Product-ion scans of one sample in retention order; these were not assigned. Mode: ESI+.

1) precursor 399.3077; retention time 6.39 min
strong (>30%): 399.306
medium (5-30%): 149.079 164.108 229.077 232.100 271.151 315.157 319.225 321.200 359.210 374.270 396.285 397.224 397.292
weak (<5%): 159.115 256.072 361.234 397.744

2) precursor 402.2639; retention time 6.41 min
strong (>30%): 164.107 374.267 399.306 400.312
medium (5-30%): 121.065 128.023 149.085 164.131 165.109 182.201 190.091 234.117 241.192 271.163 366.247 375.273 400.247 402.259

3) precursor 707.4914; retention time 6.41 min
strong (>30%): 363.251 707.490
medium (5-30%): 364.253
weak (<5%): 127.077 152.960 165.113 273.151 298.172 355.282 359.221 365.259 408.179 430.239 554.351 687.819 688.132 704.548 705.479

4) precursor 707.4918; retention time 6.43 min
strong (>30%): 707.490
medium (5-30%): 363.250 364.254
weak (<5%): 207.134 230.121 364.184 365.200 365.258 400.205 435.141 476.369 529.322 539.235 617.258 641.745 703.546 705.363 705.477

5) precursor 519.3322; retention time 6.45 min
strong (>30%): 519.331
medium (5-30%): 133.084 164.104 177.111 254.141 259.196 265.158 271.253 323.225 413.294 463.242 471.707 480.260 494.213 508.848 509.330 516.852 517.366

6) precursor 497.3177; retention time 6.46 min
strong (>30%): 497.316
medium (5-30%): 111.076 128.071 151.105 158.962 177.114 221.138 239.107 265.164 276.157 306.261 373.715 395.223 395.725 486.326 494.304 494.838 495.324

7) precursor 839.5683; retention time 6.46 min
strong (>30%): 836.533 839.568
medium (5-30%): 128.109 182.065 193.085 243.167 319.234 397.297 444.197 471.132 482.363 501.237 509.227 513.277 794.421 812.128 835.522 837.520

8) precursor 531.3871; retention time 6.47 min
strong (>30%): 531.385
medium (5-30%): 529.369
weak (<5%): 93.071 164.107 165.113 183.219 269.074 374.260 376.259 402.259 403.266 430.288 483.795 497.322 497.829 516.361 528.435 529.312

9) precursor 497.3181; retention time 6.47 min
strong (>30%): 497.316
medium (5-30%): 124.082 145.108 162.997 188.100 199.121 289.154 292.143 349.773 395.216 395.729 412.266 444.175 449.248 486.326 486.822 494.807 495.242

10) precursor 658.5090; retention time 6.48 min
strong (>30%): 658.509
medium (5-30%): 133.087 147.116 149.049 191.109 225.065 297.193 319.226 323.223 338.208 359.136 360.142 361.133 441.277 473.260 502.282 641.485 642.477

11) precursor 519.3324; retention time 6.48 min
strong (>30%): 519.332
medium (5-30%): 144.075 151.109 161.044 179.038 232.140 268.184 283.011 294.946 301.718 361.198 411.204 417.741 463.679 508.342 516.856 517.202 517.364

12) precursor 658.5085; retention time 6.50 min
strong (>30%): 641.479 658.509
medium (5-30%): 133.087 155.089 177.115 265.166 319.220 337.140 359.138 362.238 363.244 390.124 426.762 459.353 502.267 519.337 559.433 568.355

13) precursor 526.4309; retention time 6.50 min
strong (>30%): 327.199 509.403 510.407 526.430
medium (5-30%): 121.105 123.084 133.090 177.110 181.196 221.137 315.286 368.070 385.679 453.379 476.265 509.272 521.321 524.336

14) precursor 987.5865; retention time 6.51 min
strong (>30%): 987.588
medium (5-30%): 163.127 226.069 229.141 314.276 357.196 389.205 417.126 446.910 511.232 596.223 605.404 606.246 659.352 694.317 754.049 814.313 967.538

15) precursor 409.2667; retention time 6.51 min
strong (>30%): 409.266
medium (5-30%): 109.036 134.065 134.096 146.140 147.119 156.103 177.123 232.135 293.131 325.164 331.156 348.668 388.199 406.265 406.761 407.240 407.270

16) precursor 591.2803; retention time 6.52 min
strong (>30%): 591.279
medium (5-30%): 135.043 166.086 220.095 223.168 248.093 290.218 420.275 555.304
weak (<5%): 109.067 126.061 188.065 270.073 308.217 421.286 541.282 556.310 589.375

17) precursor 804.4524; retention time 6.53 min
strong (>30%): 804.451
medium (5-30%): 376.184
weak (<5%): 137.134 171.123 358.156 377.187 379.257 447.900 451.250 500.275 613.314 629.177 658.424 666.718 681.323 702.420 748.438 769.517

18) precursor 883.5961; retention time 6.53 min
strong (>30%): 883.594
medium (5-30%): 879.634
weak (<5%): 95.084 184.072 233.010 236.092 242.139 309.197 367.173 431.942 490.367 500.209 575.972 588.318 644.177 723.433 728.307 782.457

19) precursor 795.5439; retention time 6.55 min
strong (>30%): 795.542
medium (5-30%): 344.222 469.278
weak (<5%): 153.128 154.133 171.107 177.113 363.258 427.258 458.262 540.337 541.329 569.295 729.747 791.579 792.458 793.462 793.600

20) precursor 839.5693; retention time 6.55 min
strong (>30%): 839.567
medium (5-30%): 836.534
weak (<5%): 81.061 137.066 363.248 440.262 499.203 503.330 586.635 629.297 759.491 834.628 835.468 835.527 835.599 836.610 837.259 837.539

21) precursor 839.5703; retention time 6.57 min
strong (>30%): 839.568
weak (<5%): 180.875 236.110 251.160 262.924 362.920 513.285 598.329 617.397 670.362 708.480 740.267 791.961 835.547 835.617 836.274 836.538 837.268

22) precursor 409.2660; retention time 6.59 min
strong (>30%): 409.267
medium (5-30%): 133.086 177.114 221.145 343.223 406.261
weak (<5%): 127.150 196.128 199.138 287.158 333.198 341.239 369.243 398.237 406.760 406.800 407.235 407.282

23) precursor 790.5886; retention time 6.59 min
strong (>30%): 790.584
medium (5-30%): 126.054 134.096 153.125 197.138 241.165 363.253 380.689 389.284 391.250 411.263 412.259 442.952 466.272 519.251 605.742 717.445 747.396

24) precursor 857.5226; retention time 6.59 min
strong (>30%): 497.304 811.485 812.480 857.520
medium (5-30%): 138.032 155.116 302.092 373.113 469.328 569.326 669.407 708.439 709.442 725.437 726.457 840.513 854.572 855.546

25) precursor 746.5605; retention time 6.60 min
strong (>30%): 177.118 746.563
medium (5-30%): 111.116 133.085 152.072 183.217 194.032 313.281 332.240 406.288 411.298 460.339 470.256 485.268 597.463 645.740 729.532 743.430

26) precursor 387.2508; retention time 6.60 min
strong (>30%): 387.251
medium (5-30%): 166.091 172.103 177.107 296.189 305.216 384.332 384.383 385.233 385.292
weak (<5%): 91.054 98.067 133.091 309.155 309.187 372.267 384.237 384.740

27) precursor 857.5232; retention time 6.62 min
strong (>30%): 811.479 857.524
medium (5-30%): 337.159 371.164 497.307 569.328 583.339 586.765 708.441 725.446 726.440 755.469 771.489 800.476 812.483 813.491 840.509 855.549

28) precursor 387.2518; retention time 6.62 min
strong (>30%): 387.251
medium (5-30%): 172.106 384.245 385.236 385.292 385.390
weak (<5%): 133.100 155.081 155.153 161.099 253.252 256.117 257.118 259.209 294.318 301.186 343.225 353.248

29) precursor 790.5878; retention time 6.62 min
strong (>30%): 790.592
medium (5-30%): 93.071 113.137 149.056 169.100 177.112 184.217 386.321 387.253 455.326 491.394 521.216 566.379 623.335 747.919 748.839 773.558 774.566

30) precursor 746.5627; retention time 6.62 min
strong (>30%): 746.564
medium (5-30%): 133.085 164.107 173.047 177.112 233.126 278.300 337.009 355.279 364.258 403.245 415.173 444.117 456.967 547.351 729.534 730.531 743.412

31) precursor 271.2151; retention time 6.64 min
strong (>30%): 271.215
weak (<5%): 107.052 149.030 171.863 183.079 199.009 229.910 251.195 257.073

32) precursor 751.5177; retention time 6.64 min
strong (>30%): 751.517
weak (<5%): 123.115 165.097 177.111 198.112 227.133 228.241 300.893 339.131 387.247 447.255 569.428 619.763 743.126 747.561 748.582 749.451 749.563

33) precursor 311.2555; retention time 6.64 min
strong (>30%): 311.253
medium (5-30%): 161.094 165.095 204.061 219.083 227.034 234.989 236.878 237.117 250.246 272.168 277.189 284.141 285.128 286.141 287.151 309.142 309.233

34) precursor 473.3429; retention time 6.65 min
strong (>30%): 473.345
medium (5-30%): 373.696
weak (<5%): 133.978 141.146 166.095 188.101 196.153 221.135 232.124 297.179 332.200 394.132 419.234 426.976 437.215 439.244 471.236 471.268

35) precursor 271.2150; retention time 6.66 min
strong (>30%): 271.214
weak (<5%): 109.102 139.049 145.014 145.998 146.020 150.135 158.962 159.062 181.162 183.912 187.149 191.950 231.218 251.241 261.100 268.256 269.143

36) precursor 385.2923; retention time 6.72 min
strong (>30%): 385.293
medium (5-30%): 258.159 279.228 308.144 366.291
weak (<5%): 106.080 177.110 181.129 207.060 217.096 257.150 279.127 291.229 307.024 319.312 352.278 360.866 368.176

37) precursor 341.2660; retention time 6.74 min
strong (>30%): 341.266
medium (5-30%): 125.026 129.064 132.066 154.091 159.087 161.064 165.131 223.173 246.126 261.177 271.037 271.243 275.118 289.127 325.228 334.158 339.252

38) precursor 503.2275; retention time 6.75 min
strong (>30%): 503.227
medium (5-30%): 135.044 138.092 153.056 164.106 166.086 220.094 248.092 374.234 501.352
weak (<5%): 149.064 300.241 313.273 326.205 332.221 370.165 467.243 501.272

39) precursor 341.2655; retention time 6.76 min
strong (>30%): 341.265
medium (5-30%): 123.066 129.071 142.126 147.090 161.061 199.136 201.123 206.207 227.187 229.198 239.163 251.147 279.227 299.107 325.225 339.190 339.246

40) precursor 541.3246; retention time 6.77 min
strong (>30%): 541.325
medium (5-30%): 115.110 146.066 151.115 199.001 292.225 342.280 364.694 367.165 377.175 435.502 480.488 481.339 500.489 503.941 517.004 517.271 539.251

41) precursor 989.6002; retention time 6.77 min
strong (>30%): 989.598
medium (5-30%): 172.082 173.133 194.079 244.156 363.244 431.232 450.160 473.295 503.228 505.220 506.249 614.324 659.367 681.372 692.860 699.540 827.525

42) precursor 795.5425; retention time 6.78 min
strong (>30%): 795.541
medium (5-30%): 382.273 432.233
weak (<5%): 125.075 149.095 216.106 323.111 380.199 383.277 387.178 431.284 434.278 446.292 475.306 526.249 570.298 743.305 791.524

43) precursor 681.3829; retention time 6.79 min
strong (>30%): 425.213 681.383
medium (5-30%): 168.958 177.109 251.124 279.153 298.691 361.142 367.219 373.069 382.268 383.280 399.238 415.242 507.289 567.263 678.465 679.438

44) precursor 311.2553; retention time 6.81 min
strong (>30%): 309.202 311.255
medium (5-30%): 119.083 121.098 122.097 137.103 138.133 160.996 168.188 237.222 255.064 307.237 309.239
weak (<5%): 178.945 179.177 221.153 249.189 309.131

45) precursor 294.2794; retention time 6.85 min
strong (>30%): 294.278
medium (5-30%): 107.054 107.085 124.080 129.070 133.099 135.077 151.117 167.971 179.136 184.171 204.186 214.168 233.068 249.183 250.186 253.145 292.201

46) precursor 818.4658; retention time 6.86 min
strong (>30%): 818.465
weak (<5%): 221.091 287.168 382.273 390.199 465.311 491.228 541.331 637.311 694.341 695.338 715.434 716.438 751.520 752.514 815.454 815.516 816.454

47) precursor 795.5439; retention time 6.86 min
strong (>30%): 795.541
medium (5-30%): 134.098 180.100 198.108 222.185 262.142 285.240 293.182 331.199 332.206 360.199 382.272 466.307 469.273 479.373 571.301
weak (<5%): 349.294 561.440

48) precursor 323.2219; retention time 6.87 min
strong (>30%): 294.279 321.239
weak (<5%): 109.101 123.115 137.059 156.136 170.153 182.148 184.168 189.164 207.173 277.179 278.179 279.180 305.249

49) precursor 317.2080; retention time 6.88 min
strong (>30%): 317.209
medium (5-30%): 123.117 123.956 133.108 151.147 165.163 171.115 175.148 175.984 177.129 235.239 245.229 249.139 253.252 263.236 281.250 315.185 315.225

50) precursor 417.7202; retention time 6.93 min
strong (>30%): 417.720
medium (5-30%): 123.121 133.083 134.095 169.139 222.179 239.149 303.141 321.150 348.278 367.829 399.246 415.277
weak (<5%): 137.131 188.101 316.681 368.685 383.314

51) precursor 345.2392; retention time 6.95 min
strong (>30%): 345.241
medium (5-30%): 151.117 153.125 155.104 155.153 173.141 191.144 205.171 208.144 240.237 257.153 259.206 263.237 267.231 274.254 280.239 285.134 343.227

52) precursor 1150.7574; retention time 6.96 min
strong (>30%): 818.466 819.470
medium (5-30%): 820.474
weak (<5%): 716.440 818.384 821.476

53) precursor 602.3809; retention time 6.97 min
strong (>30%): 164.106 542.357
medium (5-30%): 117.061 150.069 210.147 248.128 311.258 373.712 379.152 406.151 417.256 417.725 418.216 429.275 455.263 489.195 531.224 543.364

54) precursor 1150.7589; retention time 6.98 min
strong (>30%): 818.466 819.467
medium (5-30%): 820.473
weak (<5%): 790.712 818.607 820.560 821.470 824.813

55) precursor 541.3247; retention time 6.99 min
strong (>30%): 541.325
medium (5-30%): 475.159
weak (<5%): 127.162 165.076 171.031 191.088 279.104 312.221 396.220 405.222 418.224 430.288 453.303 471.331 477.191 480.981 498.502 539.328

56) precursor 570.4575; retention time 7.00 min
strong (>30%): 133.086 371.227 418.219 553.427 554.439 570.457
medium (5-30%): 133.117 134.125 157.083 177.114 221.144 372.227 373.229 417.711 418.722 509.391 534.255 555.434

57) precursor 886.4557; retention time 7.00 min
strong (>30%): 818.463 819.470
medium (5-30%): 230.218 758.437 820.473 821.475
weak (<5%): 180.100 191.107 313.282 434.228 495.222 507.378 525.930 553.320 648.848 792.398 840.449 884.597

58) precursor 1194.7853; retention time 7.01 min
strong (>30%): 818.467 819.467
medium (5-30%): 399.306 819.531 820.474
weak (<5%): 373.216 374.274 398.411 400.310 401.412 463.166 472.282 543.361 726.278 758.444 796.479 809.770 821.477

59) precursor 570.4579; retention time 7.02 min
strong (>30%): 553.428 570.458
medium (5-30%): 127.149 133.086 177.110 271.272 371.228 372.228 417.719 418.222 418.733 425.713 554.440
weak (<5%): 221.142 265.167 316.292 429.711 568.277

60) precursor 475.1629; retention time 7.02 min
strong (>30%): 475.163
medium (5-30%): 121.004 121.102 125.025 160.997 163.002 177.164 303.099 337.154 351.151 355.140 373.139 375.125 409.262 418.216 472.178 473.277 473.340

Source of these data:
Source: Cyanobacteria
Mass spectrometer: maXis
Preparation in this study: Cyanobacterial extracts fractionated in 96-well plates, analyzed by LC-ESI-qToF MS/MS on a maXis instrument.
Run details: method: LC-ESI-qToF MS/MS, maXis
Study: Cyanobacteria
